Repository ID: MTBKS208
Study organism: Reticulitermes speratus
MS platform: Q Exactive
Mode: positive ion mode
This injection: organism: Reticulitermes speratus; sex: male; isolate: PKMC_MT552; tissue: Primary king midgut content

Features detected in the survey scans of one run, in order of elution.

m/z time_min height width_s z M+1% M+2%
872.5430 16.47 4.2e4 31 - - -
354.8794 16.47 4.2e4 22 - - -
339.1314 16.47 3.4e4 28 - - -
401.2622 16.51 8.8e4 13 - - -
525.1437 16.51 8.5e4 13 - - -
436.1794 16.51 8.1e4 15 - - -
222.1124 16.51 8.0e4 13 - - -
357.2358 16.51 7.9e4 15 - - -
371.1011 16.51 7.2e4 15 - - -
320.8683 16.51 6.9e4 16 - - -
347.9464 16.51 6.6e4 14 - - -
234.9565 16.51 6.5e4 18 - - -
533.3415 16.51 6.2e4 22 - - -
262.0501 16.51 5.3e4 19 - - -
321.2464 16.51 5.3e4 15 - - -
266.9380 16.51 4.9e4 22 - - -
343.1647 16.51 4.9e4 26 - - -
318.8869 16.51 4.9e4 24 - - -
269.2109 16.51 4.7e4 18 - - -
238.0947 16.51 4.2e4 17 - - -
650.4402 16.55 9.7e4 16 1 55 -
494.2503 16.55 8.0e4 17 - - -
539.1639 16.55 7.8e4 15 - - -
238.0637 16.55 7.6e4 93 - - -
379.2486 16.55 7.3e4 12 - - -
778.2579 16.55 7.1e4 9 - - -
335.2220 16.55 5.9e4 18 - - -
269.0631 16.55 5.7e4 18 - - -
499.2050 16.55 5.5e4 15 - - -
330.0085 16.55 5.5e4 26 - - -
423.7763 16.55 5.3e4 15 - - -
366.8652 16.55 5.0e4 47 - - -
343.2843 16.55 4.6e4 32 - - -
277.9100 16.55 3.9e4 16 - - -
304.1757 16.55 3.7e4 32 - - -
320.2067 16.55 3.7e4 27 - - -
241.2037 16.55 3.6e4 16 - - -
306.2633 16.55 3.4e4 23 - - -
584.4740 16.59 7.2e4 13 - - -
404.8166 16.59 6.7e4 16 - - -
350.9823 16.59 5.3e4 34 - - -
249.1848 16.59 2.4e4 22 - - -
496.4209 16.62 8.9e4 8 - - -
390.3366 16.62 5.4e4 40 - - -
390.3129 16.65 4.4e4 23 - - -
260.1936 16.65 3.9e4 91 - - -
354.3366 16.78 5.5e4 11 1 34 -
374.8654 16.78 2.1e4 19 - - -
434.8523 16.81 2.5e4 11 - - -
320.8859 16.81 2.2e4 63 - - -
407.8753 16.87 2.1e4 13 - - -
513.8428 16.90 2.1e4 31 - - -
676.2976 16.93 2.4e4 63 - - -
681.2534 16.93 2.1e4 19 - - -
299.2579 16.96 2.3e4 56 - - -
570.4579 16.96 2.2e4 36 - - -
269.1747 16.96 2.0e4 65 - - -
346.9495 17.00 2.2e4 23 - - -
352.3208 17.03 3.1e4 14 - - -
302.9142 17.03 2.1e4 38 - - -
423.4309 17.06 9.9e4 11 - - -
355.2844 17.09 3.1e4 67 - - -
344.2794 17.11 6.7e4 10 - - -
435.3945 17.14 9.1e4 13 1 35 -
304.2300 17.14 3.5e4 75 - - -
417.8470 17.14 2.2e4 42 - - -
359.8904 17.14 2.1e4 39 - - -
356.8796 17.14 2.1e4 35 - - -
425.9145 17.14 2.1e4 28 - - -
367.9674 17.17 2.8e4 62 - - -
452.3945 17.20 5.2e4 14 - - -
429.3364 17.20 2.9e4 14 - - -
293.9613 17.20 2.7e4 148 - - -
332.0370 17.24 2.5e4 56 - - -
658.5102 17.24 2.4e4 40 - - -
422.2900 17.24 2.3e4 68 - - -
307.9769 17.28 2.4e4 10 - - -
512.3312 17.28 2.1e4 48 - - -
460.3999 17.31 8.3e4 11 1 30 -
336.3260 17.31 4.5e4 11 - - -
460.8748 17.35 2.2e4 18 - - -
610.3352 17.38 4.2e4 7 - - -
408.3686 17.41 2.9e4 13 - - -
304.2663 17.43 3.7e4 25 - - -
369.9283 17.46 3.6e4 25 - - -
375.8629 17.46 3.3e4 19 - - -
286.8916 17.46 3.0e4 56 - - -
407.8913 17.46 2.6e4 54 - - -
485.8347 17.46 2.4e4 18 - - -
288.9931 17.49 2.6e4 95 - - -
321.2060 17.49 2.4e4 193 - - -
476.3065 17.49 2.2e4 66 - - -
317.9356 17.49 2.1e4 48 - - -
309.9482 17.52 2.5e4 23 - - -
555.3535 17.52 2.4e4 14 - - -
554.1762 17.56 9.8e4 12 1 57 35
916.5691 17.59 2.6e4 73 - - -
835.2404 17.59 2.3e4 22 - - -
388.8440 17.63 3.3e4 97 - - -
286.9266 17.63 3.2e4 73 - - -
446.1204 17.63 2.2e4 20 - - -
293.9857 17.66 2.3e4 20 - - -
399.3945 17.70 5.6e4 11 - - -
323.9571 17.70 2.3e4 69 - - -
241.2037 17.77 2.2e4 28 - - -
406.8169 17.79 2.6e4 75 - - -
401.7637 17.83 2.5e4 76 - - -
477.2234 17.87 4.1e4 32 - - -
237.1639 17.87 3.7e4 90 - - -
609.3889 17.87 3.6e4 17 - - -
249.9436 17.87 2.6e4 31 - - -
380.0173 17.87 2.1e4 90 - - -
314.8502 17.87 2.0e4 116 - - -
247.2419 17.90 4.3e4 10 - - -
358.9956 17.90 4.2e4 17 - - -
434.2190 17.90 3.8e4 10 - - -
320.2347 17.90 3.7e4 19 - - -
407.2581 17.90 3.5e4 10 - - -
635.4113 17.90 3.4e4 47 - - -
570.4578 17.90 3.1e4 27 - - -
266.1226 17.90 3.0e4 31 - - -
318.1532 17.90 2.5e4 54 - - -
336.9551 17.90 2.2e4 18 - - -
326.9973 17.90 2.1e4 20 - - -
276.1210 17.90 2.1e4 94 - - -
281.2474 17.90 2.1e4 68 - - -
367.9674 17.90 2.1e4 28 - - -
357.9271 17.93 4.4e4 62 - - -
395.3632 17.93 4.0e4 6 - - -
533.8422 17.93 3.6e4 23 - - -
352.3209 17.93 3.0e4 21 - - -
455.3060 17.93 2.9e4 8 - - -
297.0823 17.93 2.7e4 22 - - -
309.1641 17.93 2.5e4 83 - - -
425.9146 17.93 2.3e4 31 - - -
259.9658 17.96 3.3e4 130 - - -
613.1828 17.96 3.3e4 151 - - -
436.3421 17.96 2.7e4 78 - - -
332.2795 18.00 4.8e4 37 - - -
482.4052 18.00 3.3e4 22 - - -
335.9708 18.00 2.9e4 11 - - -
422.2903 18.03 2.2e4 9 - - -
255.2316 18.03 2.1e4 11 - - -
453.2063 18.05 4.0e4 206 - - -
916.5685 18.05 3.4e4 9 - - -
308.0130 18.05 2.4e4 60 - - -
355.1055 18.05 2.3e4 53 - - -
224.0117 18.07 2.7e4 29 - - -
318.2277 18.14 2.5e4 65 - - -
524.3713 18.17 3.6e4 18 - - -
375.8628 18.17 2.8e4 28 - - -
512.3309 18.17 2.4e4 23 - - -
289.8891 18.17 2.4e4 75 - - -
485.8344 18.17 2.3e4 31 - - -
270.9195 18.17 2.2e4 23 - - -
408.3682 18.17 2.2e4 10 - - -
247.0864 18.24 2.1e4 86 - - -
380.9484 18.27 2.4e4 107 - - -
480.2344 18.27 2.3e4 9 - - -
388.3420 18.27 2.1e4 26 - - -
634.4084 18.30 8.9e4 44 - - -
740.4644 18.30 3.5e4 110 - - -
380.0164 18.30 3.2e4 8 - - -
377.0186 18.30 3.1e4 10 - - -
436.3422 18.30 2.9e4 15 - - -
497.3264 18.30 2.0e4 30 - - -
514.3532 18.32 3.8e4 40 - - -
344.0345 18.32 2.4e4 122 - - -
425.9149 18.32 2.3e4 12 - - -
422.3631 18.35 2.5e4 10 - - -
361.9934 18.38 3.1e4 105 - - -
274.2739 18.44 2.3e4 28 - - -
241.1224 18.44 2.1e4 58 - - -
304.2665 18.46 3.9e4 39 - - -
565.3626 18.49 2.4e4 67 - - -
270.2791 18.55 5.1e4 101 - - -
285.9690 18.58 3.7e4 37 - - -
323.9318 18.58 2.7e4 183 - - -
653.4152 18.61 2.0e4 12 - - -
555.3534 18.64 2.2e4 10 - - -
320.3160 18.67 2.9e4 13 - - -
226.0122 18.70 3.0e4 8 - - -
702.5364 18.70 2.1e4 10 - - -
573.9004 18.72 8.4e4 29 - - -
435.3947 18.72 2.7e4 12 - - -
394.3528 18.72 2.5e4 38 - - -
499.2053 18.75 2.2e4 98 - - -
377.0184 18.78 2.4e4 7 - - -
323.9572 18.78 2.3e4 56 - - -
659.2714 18.81 3.2e4 132 - - -
318.2558 18.81 2.1e4 101 - - -
336.9094 18.88 4.0e4 61 - - -
406.8171 18.90 2.3e4 78 - - -
658.5103 18.90 2.1e4 25 - - -
332.0370 18.94 2.8e4 80 - - -
404.8163 18.97 4.5e4 9 - - -
872.5429 18.97 4.3e4 30 - - -
243.0427 18.97 3.7e4 85 - - -
369.9283 18.97 2.9e4 57 - - -
485.8350 18.97 2.9e4 33 - - -
234.9467 18.97 2.7e4 112 - - -
320.8863 18.97 2.2e4 28 - - -
458.3843 19.00 3.7e4 11 - - -
388.8439 19.00 2.5e4 68 - - -
266.1983 19.03 2.0e4 47 - - -
316.9865 19.06 2.6e4 68 - - -
436.3423 19.06 2.5e4 27 - - -
336.2016 19.06 2.1e4 42 - - -
394.2165 19.09 5.0e4 8 - - -
762.2186 19.09 2.1e4 35 - - -
273.9167 19.11 2.1e4 186 - - -
835.2396 19.18 2.8e4 77 - - -
414.2697 19.18 2.1e4 94 - - -
332.9110 19.21 4.2e4 20 - - -
314.8501 19.21 2.7e4 29 - - -
458.8735 19.21 2.6e4 15 - - -
407.8912 19.21 2.6e4 101 - - -
267.0087 19.21 2.3e4 47 - - -
392.9938 19.21 2.2e4 56 - - -
359.8906 19.21 2.1e4 30 - - -
331.9149 19.24 2.7e4 13 - - -
632.3175 19.24 2.5e4 10 - - -
260.1535 19.24 2.4e4 20 - - -
304.2665 19.27 4.4e4 27 - - -
450.8258 19.27 3.0e4 13 - - -
446.1206 19.27 2.5e4 95 - - -
249.9437 19.27 2.4e4 45 - - -
315.1414 19.27 2.1e4 149 - - -
281.2474 19.33 2.0e4 41 - - -
705.4814 19.39 6.4e4 12 - - -
607.3724 19.39 5.3e4 11 - - -
256.2271 19.39 5.1e4 11 - - -
447.2302 19.39 2.2e4 36 - - -
465.1444 19.42 2.6e4 41 - - -
598.3363 19.42 2.4e4 7 - - -
335.2219 19.45 2.2e4 17 - - -
385.2201 19.45 2.1e4 29 - - -
349.9470 19.48 3.5e4 14 - - -
474.1357 19.48 2.3e4 8 - - -
351.0050 19.48 2.1e4 50 - - -
304.2300 19.51 4.3e4 254 - - -
387.9516 19.51 2.7e4 63 - - -
295.1495 19.51 2.2e4 16 - - -
355.2844 19.54 2.3e4 179 - - -
290.9473 19.54 2.3e4 16 - - -
794.3253 19.54 2.2e4 24 - - -
526.4317 19.60 2.6e4 127 - - -
342.9629 19.60 2.1e4 56 - - -
270.2428 19.64 5.4e4 14 - - -
386.3265 19.64 4.1e4 10 - - -
417.3683 19.64 3.8e4 12 - - -
227.2118 19.64 3.7e4 8 - - -
243.1955 19.64 3.5e4 17 - - -
242.2115 19.64 3.3e4 14 - - -
266.1517 19.64 3.2e4 15 - - -
368.3158 19.64 3.1e4 12 - - -
249.1848 19.64 2.7e4 12 - - -
229.1798 19.64 2.2e4 19 - - -
392.9936 19.64 2.1e4 49 - - -
250.1778 19.67 7.0e4 14 - - -
239.1278 19.67 2.9e4 116 - - -
292.0283 19.71 2.5e4 22 - - -
386.2535 19.74 2.0e4 48 - - -
485.4103 19.80 9.4e4 10 1 34 -
304.2665 19.80 3.9e4 10 - - -
314.8502 19.80 2.4e4 22 - - -
286.8917 19.80 2.2e4 36 - - -
303.2168 19.83 2.1e4 38 - - -
499.2052 19.83 2.1e4 12 - - -
251.0005 19.85 3.1e4 69 - - -
436.3420 19.88 2.5e4 13 - - -
380.0164 19.91 3.1e4 19 - - -
401.7636 19.91 2.1e4 24 - - -
430.2436 19.96 2.3e4 76 - - -
653.4155 19.96 2.2e4 58 - - -
406.3292 19.99 6.5e4 53 1 27 -
504.3533 19.99 3.2e4 8 - - -
429.4050 19.99 2.7e4 12 - - -
286.9266 19.99 2.5e4 36 - - -
441.8885 19.99 2.5e4 63 - - -
381.8409 19.99 2.3e4 31 - - -
345.9396 19.99 2.1e4 20 - - -
342.9036 19.99 2.0e4 74 - - -
757.5219 20.03 2.7e4 28 - - -
372.8827 20.03 2.2e4 93 - - -
504.3898 20.05 4.7e4 18 - - -
285.1539 20.05 2.6e4 58 - - -
477.3577 20.08 4.0e4 7 - - -
485.8347 20.08 2.9e4 68 - - -
458.3842 20.08 2.8e4 11 - - -
349.9469 20.11 3.3e4 36 - - -
406.8170 20.11 2.7e4 44 - - -
346.9494 20.11 2.2e4 38 - - -
422.3032 20.15 5.5e4 43 - - -
637.3045 20.15 4.1e4 8 - - -
425.9144 20.15 2.3e4 81 - - -
828.5169 20.21 2.0e4 44 - - -
429.4053 20.24 3.2e4 9 - - -
565.3626 20.28 2.4e4 15 - - -
465.1445 20.28 2.3e4 58 - - -
356.2793 20.28 2.3e4 41 - - -
332.9122 20.28 2.2e4 44 - - -
318.1532 20.31 2.7e4 75 - - -
339.3450 20.33 4.4e4 37 - - -
476.3067 20.36 2.5e4 50 - - -
794.3249 20.36 2.1e4 21 - - -
364.9864 20.38 4.0e4 51 - - -
687.2017 20.38 3.0e4 147 - - -
556.3375 20.38 2.6e4 10 - - -
254.2114 20.40 2.4e4 40 - - -
272.2219 20.40 2.3e4 16 - - -
304.2665 20.43 4.3e4 21 - - -
256.2271 20.43 4.3e4 12 - - -
304.1758 20.43 2.1e4 138 - - -
504.3898 20.47 2.8e4 15 - - -
835.2397 20.47 2.5e4 127 - - -
676.2979 20.47 2.0e4 65 - - -
349.9972 20.53 3.6e4 19 - - -
458.3842 20.53 2.7e4 21 - - -
378.2440 20.53 2.7e4 8 - - -
394.2177 20.53 2.4e4 8 - - -
681.2534 20.53 2.4e4 22 - - -
367.9675 20.53 2.3e4 28 - - -
241.2036 20.53 2.3e4 60 - - -
314.8503 20.53 2.0e4 48 - - -
346.9843 20.56 2.1e4 14 - - -
313.1434 20.60 3.9e4 26 - - -
295.1489 20.60 2.5e4 43 - - -
262.0690 20.60 2.4e4 78 - - -
458.7872 20.60 2.3e4 18 - - -
276.1210 20.60 2.2e4 115 - - -
326.2953 20.62 3.2e4 122 - - -
300.0240 20.62 2.1e4 39 - - -
345.9398 20.67 2.0e4 22 - - -
828.5170 20.71 2.9e4 55 - - -
762.2184 20.71 2.8e4 11 - - -
306.8943 20.71 2.4e4 99 - - -
723.3606 20.71 2.3e4 27 - - -
385.2197 20.71 2.1e4 122 - - -
294.8666 20.71 2.1e4 46 - - -
386.3264 20.74 7.8e4 10 - - -
679.4742 20.74 5.8e4 20 - - -
518.4053 20.74 4.2e4 9 - - -
266.1517 20.74 4.2e4 10 - - -
291.9906 20.74 2.8e4 13 - - -
434.8529 20.74 2.7e4 62 - - -
271.2267 20.77 9.1e4 12 - - -
250.1778 20.77 6.5e4 14 - - -
243.1954 20.77 2.7e4 12 - - -
503.4574 20.77 2.7e4 17 - - -
270.2426 20.77 2.6e4 10 - - -
342.9625 20.77 2.6e4 114 - - -
266.1727 20.77 2.6e4 12 - - -
388.3424 20.77 2.5e4 27 - - -
285.2424 20.77 2.3e4 42 - - -
305.2155 20.77 2.2e4 60 - - -
513.8428 20.77 2.2e4 41 - - -
436.3785 20.80 3.5e4 12 - - -
452.8727 20.80 2.5e4 13 - - -
414.2697 20.80 2.4e4 97 - - -
328.3208 20.84 2.5e4 18 - - -
480.2342 20.84 2.5e4 13 - - -
318.8869 20.84 2.1e4 15 - - -
281.2473 20.84 2.1e4 149 - - -
380.0168 20.87 2.6e4 61 - - -
446.2910 20.93 3.9e4 8 - - -
377.0185 20.93 2.1e4 24 - - -
458.3842 20.95 2.7e4 15 - - -
251.0468 20.98 2.5e4 40 - - -
485.4104 21.00 6.0e4 11 1 48 -
757.5216 21.00 2.9e4 33 1 50 -
336.3260 21.00 2.0e4 25 - - -
270.9194 21.03 2.2e4 99 - - -
350.8925 21.06 2.9e4 49 - - -
560.3925 21.09 2.5e4 15 - - -
318.8867 21.09 2.5e4 18 - - -
229.1435 21.09 2.2e4 17 - - -
414.1730 21.09 2.2e4 88 - - -
436.3422 21.12 3.3e4 62 - - -
392.9939 21.12 2.1e4 46 - - -
304.2665 21.16 4.1e4 9 - - -
662.2756 21.16 2.7e4 12 - - -
606.3148 21.18 4.0e4 11 - - -
465.1449 21.18 2.4e4 47 - - -
247.0864 21.18 2.1e4 128 - - -
600.3069 21.21 6.6e4 11 - - -
646.3024 21.21 2.9e4 12 - - -
380.9485 21.24 2.7e4 122 - - -
337.1964 21.24 2.1e4 19 - - -
653.4155 21.26 2.5e4 29 - - -
239.1431 21.26 2.1e4 38 - - -
570.4577 21.29 2.3e4 58 - - -
450.8265 21.29 2.3e4 27 - - -
279.2319 21.32 2.1e4 33 - - -
658.5105 21.35 2.3e4 25 - - -
794.3248 21.35 2.2e4 26 - - -
334.3103 21.38 9.9e4 11 1 28 -
636.4238 21.38 7.9e4 23 1 44 -
423.7767 21.38 4.7e4 15 - - -
395.2202 21.38 3.6e4 15 - - -
